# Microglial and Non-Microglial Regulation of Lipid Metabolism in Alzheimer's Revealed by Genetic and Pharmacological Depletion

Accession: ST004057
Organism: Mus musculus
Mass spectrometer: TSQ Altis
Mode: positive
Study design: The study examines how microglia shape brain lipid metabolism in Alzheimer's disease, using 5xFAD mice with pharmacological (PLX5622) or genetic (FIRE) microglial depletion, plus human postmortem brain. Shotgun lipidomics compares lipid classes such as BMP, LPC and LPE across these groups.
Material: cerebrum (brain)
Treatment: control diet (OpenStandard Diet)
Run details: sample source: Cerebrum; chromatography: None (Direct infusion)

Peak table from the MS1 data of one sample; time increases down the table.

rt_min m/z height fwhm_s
5.49 911.4 3.4e5 39
5.49 829.3 3.2e5 4
5.49 894.4 3.0e5 46
5.49 982.5 2.8e5 14
5.49 858.1 2.7e5 14
5.49 957.4 2.7e5 6
5.49 727.1 2.6e5 5
5.50 797.6 1.6e6 3
5.50 628.2 5.3e5 4
5.50 921.6 4.0e5 9
5.50 700.3 3.9e5 7
5.50 980.2 3.5e5 18
5.50 989.5 3.0e5 16
5.50 940.7 2.8e5 14
5.52 990.6 4.0e5 10
5.52 955.6 3.5e5 26
5.52 952.7 3.2e5 22
5.52 707.6 3.2e5 19
5.52 967.4 3.0e5 18
5.52 617.1 3.0e5 10
5.52 873.6 2.9e5 28
5.52 893.2 2.7e5 6
5.53 710.7 6.7e5 18
5.53 778.4 5.1e5 10
5.53 927.5 4.7e5 34
5.53 860.2 3.4e5 10
5.53 883.7 3.4e5 7
5.53 879.8 3.1e5 6
5.53 912.4 3.1e5 37
5.53 926.8 2.7e5 14
5.54 920.8 7.4e5 4
5.54 646.4 3.2e5 9
5.54 878.9 3.2e5 13
5.54 885.5 3.1e5 47
5.54 733.1 2.7e5 26
5.54 619.0 2.7e5 284
5.54 947.6 2.7e5 7
5.54 877.9 2.6e5 29
5.54 636.8 2.6e5 39
5.56 674.8 3.5e5 11
